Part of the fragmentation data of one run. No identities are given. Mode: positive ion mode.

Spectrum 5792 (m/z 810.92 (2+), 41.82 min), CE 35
666.11 181
667.12 44
680.06 609
680.92 79
681.60 56
722.35 95
723.11 106
736.64 999
737.56 161
788.18 145
789.15 47
793.61 60
1065.52 75
1164.59 176
1165.58 116
1166.75 61
1221.62 103
1222.72 76

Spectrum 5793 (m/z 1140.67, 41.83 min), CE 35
1053.56 49
1081.59 999
1082.67 681
1083.65 260
1084.75 67
1121.70 434
1122.70 278
1123.67 47

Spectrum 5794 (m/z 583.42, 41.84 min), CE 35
221.22 118
385.44 43
399.44 54
425.48 111
491.43 999
492.49 258
565.45 63

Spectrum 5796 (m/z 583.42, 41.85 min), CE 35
209.27 43
221.21 127
385.27 53
399.45 86
425.41 86
477.35 50
491.45 999
492.49 256
565.55 57

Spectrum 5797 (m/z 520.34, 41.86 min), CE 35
184.19 928
185.25 44
502.44 999
503.47 316

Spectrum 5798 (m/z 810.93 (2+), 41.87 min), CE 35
666.11 136
680.07 599
681.05 120
722.59 168
723.47 44
728.29 44
736.66 999
737.61 192
788.23 147
793.25 66
794.12 66
994.54 45
1065.53 52
1164.63 156
1165.64 105
1221.69 79
1222.64 58

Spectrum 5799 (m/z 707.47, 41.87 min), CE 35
317.38 45
595.52 999
596.62 187

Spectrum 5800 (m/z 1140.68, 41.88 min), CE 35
1010.62 52
1081.71 999
1082.69 599
1083.70 234
1084.66 49
1121.62 430
1122.66 205
1123.75 117

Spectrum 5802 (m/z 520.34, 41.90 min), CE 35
184.16 839
502.38 999
503.45 269

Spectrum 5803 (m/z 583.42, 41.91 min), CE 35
209.25 44
221.13 151
247.32 44
364.32 52
385.49 68
399.40 51
425.40 96
477.31 45
491.38 999
492.47 290
565.46 91

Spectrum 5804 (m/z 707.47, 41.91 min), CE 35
595.46 999
596.48 187

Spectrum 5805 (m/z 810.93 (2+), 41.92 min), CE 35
666.11 137
679.84 338
680.50 405
681.42 48
722.65 198
736.66 999
737.54 160
787.90 112
788.79 52
793.24 76
793.97 49
1065.51 109
1066.63 49
1164.57 206
1165.63 122
1166.60 53
1221.62 101
1222.65 77

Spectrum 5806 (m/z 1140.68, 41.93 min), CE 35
1010.59 42
1081.67 999
1082.69 583
1083.73 214
1084.71 44
1121.63 414
1122.65 217
1123.74 103

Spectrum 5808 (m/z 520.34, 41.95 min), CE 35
184.21 578
502.44 999
503.48 231

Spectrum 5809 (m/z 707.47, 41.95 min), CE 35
317.28 41
595.52 999
596.56 233

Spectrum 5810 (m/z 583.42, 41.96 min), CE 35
209.25 44
221.26 171
364.24 65
399.32 62
425.34 92
477.41 50
491.41 999
492.50 328
565.35 60

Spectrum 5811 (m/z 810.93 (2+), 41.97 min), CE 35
666.08 173
680.09 468
681.08 114
722.77 165
727.70 59
736.65 999
737.57 185
788.24 144
793.29 76
994.69 72
1065.46 94
1066.55 42
1164.59 185
1165.65 132
1221.67 83
1222.69 62

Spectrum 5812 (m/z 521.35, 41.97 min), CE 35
184.14 536
502.40 999
503.39 274
504.52 41

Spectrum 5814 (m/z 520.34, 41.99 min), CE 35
184.10 532
502.37 999
503.41 260

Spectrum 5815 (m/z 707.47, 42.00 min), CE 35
595.49 999
596.48 262

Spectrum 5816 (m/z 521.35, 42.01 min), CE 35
184.12 570
502.40 999
503.43 310
504.50 46

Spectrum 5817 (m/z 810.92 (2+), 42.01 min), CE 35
666.11 313
680.11 999
681.06 226
722.47 112
723.07 108
736.39 959
737.06 893
737.95 61
788.08 350
793.56 159
994.49 83
1065.51 120
1066.59 88
1164.63 348
1165.61 221
1166.68 74
1221.64 154
1222.65 128

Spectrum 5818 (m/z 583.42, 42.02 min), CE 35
221.19 94
399.43 72
425.41 106
491.38 999
492.42 200
565.45 87

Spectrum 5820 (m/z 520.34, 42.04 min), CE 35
184.13 566
502.40 999
503.43 325

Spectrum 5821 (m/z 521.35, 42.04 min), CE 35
184.17 491
502.36 999
503.38 299
504.36 49

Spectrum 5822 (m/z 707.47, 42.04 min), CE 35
595.44 999
596.53 220

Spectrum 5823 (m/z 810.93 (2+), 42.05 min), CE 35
666.06 153
667.08 57
680.08 513
680.93 108
722.52 149
723.52 43
727.71 58
736.64 999
737.61 164
788.14 168
789.05 43
994.57 49
1065.58 74
1066.65 48
1164.59 188
1165.69 92
1221.60 78

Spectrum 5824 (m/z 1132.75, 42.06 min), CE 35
1043.52 52
1101.43 999
1102.80 52

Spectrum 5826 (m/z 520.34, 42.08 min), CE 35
184.11 376
502.39 999
503.45 246

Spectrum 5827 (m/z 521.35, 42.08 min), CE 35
184.07 455
502.42 999
503.44 258
504.45 49

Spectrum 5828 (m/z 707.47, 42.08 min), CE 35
595.49 999
596.59 229

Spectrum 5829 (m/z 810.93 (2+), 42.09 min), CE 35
666.09 195
680.09 605
680.97 120
722.44 97
723.21 89
727.70 58
736.62 999
737.63 203
788.12 133
789.14 41
793.30 68
994.52 41
1065.51 78
1066.60 53
1164.59 185
1165.59 98
1221.61 109
1222.74 41

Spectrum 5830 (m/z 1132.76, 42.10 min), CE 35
1101.44 999
1102.59 46

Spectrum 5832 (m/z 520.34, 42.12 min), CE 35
184.14 426
502.43 999
503.48 242

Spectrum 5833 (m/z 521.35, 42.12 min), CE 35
184.08 367
502.44 999
503.44 255

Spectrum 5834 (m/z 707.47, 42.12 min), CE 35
595.49 999
596.63 242

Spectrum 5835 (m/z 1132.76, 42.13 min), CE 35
1043.58 45
1101.47 999
1102.54 53

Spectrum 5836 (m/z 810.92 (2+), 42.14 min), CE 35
665.99 158
666.76 58
679.86 373
680.52 365
722.63 136
736.61 999
737.53 246
788.18 146
789.13 60
792.74 67
793.50 59
994.54 55
1065.47 90
1066.55 61
1164.59 276
1165.58 117
1221.70 99
1222.59 68

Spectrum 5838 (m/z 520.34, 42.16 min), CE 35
184.06 405
502.44 999
503.41 243

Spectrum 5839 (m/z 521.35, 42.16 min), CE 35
184.16 393
502.41 999
503.50 290

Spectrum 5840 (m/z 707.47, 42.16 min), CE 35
595.50 999
596.49 228

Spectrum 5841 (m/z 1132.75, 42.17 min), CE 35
1101.46 999
1102.14 40

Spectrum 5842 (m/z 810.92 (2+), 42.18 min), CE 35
666.15 236
679.85 317
680.57 360
681.77 61
722.65 163
727.88 53
736.62 999
737.56 256
788.16 119
789.12 56
793.72 97
994.59 63
1065.52 92
1066.64 48
1164.60 218
1165.59 123
1221.66 133
1222.65 82

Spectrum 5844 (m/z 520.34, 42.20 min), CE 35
184.16 425
502.37 999
503.39 229

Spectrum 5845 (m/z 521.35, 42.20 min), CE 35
184.11 382
502.44 999
503.37 293
504.38 42

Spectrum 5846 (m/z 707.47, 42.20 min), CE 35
317.28 60
595.52 999
596.54 270

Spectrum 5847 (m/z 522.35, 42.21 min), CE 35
184.10 384
185.18 58
502.41 999
503.40 441
504.39 88

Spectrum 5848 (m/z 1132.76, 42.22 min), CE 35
1043.59 50
1101.49 999
1102.56 49

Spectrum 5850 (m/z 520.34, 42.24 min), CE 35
184.11 389
502.38 999
503.35 244

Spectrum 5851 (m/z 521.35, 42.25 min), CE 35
184.15 383
502.40 999
503.37 308

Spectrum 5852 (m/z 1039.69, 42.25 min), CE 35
502.42 457
503.47 118
520.36 999
521.41 176
534.45 40
623.42 56

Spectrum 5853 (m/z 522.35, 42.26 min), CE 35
184.09 462
502.41 999
503.41 390
504.44 65

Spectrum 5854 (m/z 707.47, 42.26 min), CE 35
317.26 48
595.53 999
596.65 197

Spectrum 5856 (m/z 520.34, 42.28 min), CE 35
184.17 377
502.42 999
503.42 228

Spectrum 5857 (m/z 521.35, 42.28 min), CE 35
184.08 391
502.38 999
503.38 247
504.49 52

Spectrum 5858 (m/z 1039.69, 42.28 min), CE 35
502.41 424
503.31 87
520.38 999
521.41 168
534.49 47
623.28 53

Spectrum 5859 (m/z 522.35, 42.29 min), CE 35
184.14 414
502.41 999
503.38 423
504.37 76

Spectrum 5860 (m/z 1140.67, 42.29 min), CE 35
1081.62 999
1082.66 612
1083.69 249
1084.70 81
1111.55 45
1121.68 340
1122.62 245
1123.75 127
1124.69 44

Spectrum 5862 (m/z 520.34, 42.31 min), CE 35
184.09 393
502.44 999
503.43 288

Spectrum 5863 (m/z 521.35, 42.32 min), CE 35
184.10 359
502.42 999
503.42 249

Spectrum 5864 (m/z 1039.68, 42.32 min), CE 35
502.45 489
503.53 56
520.33 999
521.41 189
534.48 71
623.18 49

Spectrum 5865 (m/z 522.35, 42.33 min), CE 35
184.11 379
502.44 999
503.40 333
504.45 64

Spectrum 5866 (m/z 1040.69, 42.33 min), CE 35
502.43 439
503.46 131
520.39 999
521.37 228
534.42 115
623.42 79

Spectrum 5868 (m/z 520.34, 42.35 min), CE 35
184.22 369
502.41 999
503.37 234

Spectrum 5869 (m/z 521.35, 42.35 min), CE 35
184.15 414
502.39 999
503.42 318

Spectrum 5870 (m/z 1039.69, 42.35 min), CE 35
502.41 439
503.37 89
520.36 999
521.35 192
534.51 74
623.47 49

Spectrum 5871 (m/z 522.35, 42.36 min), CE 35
184.12 428
502.43 999
503.43 349
504.44 55

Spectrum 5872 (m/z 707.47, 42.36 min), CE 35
317.28 47
595.47 999
596.62 213

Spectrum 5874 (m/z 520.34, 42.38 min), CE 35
184.07 435
502.34 999
503.41 241

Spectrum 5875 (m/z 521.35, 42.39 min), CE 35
184.10 386
502.46 999
503.44 281

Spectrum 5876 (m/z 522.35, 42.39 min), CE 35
184.11 416
502.43 999
503.41 397
504.46 82

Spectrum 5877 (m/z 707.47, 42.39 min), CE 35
595.49 999
596.59 224

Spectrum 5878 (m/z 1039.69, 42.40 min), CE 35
502.46 352
503.51 47
520.37 999
521.38 147
623.30 67

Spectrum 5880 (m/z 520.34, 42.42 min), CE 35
184.20 350
502.37 999
503.35 201

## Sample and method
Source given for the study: Solanum melongena
Acquired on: LTQ-FT (Thermo Fisher Scientific)
Sample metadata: cultivar: Senryounigou; organism: Solanum melongena; tissue: peel of fruit
Project: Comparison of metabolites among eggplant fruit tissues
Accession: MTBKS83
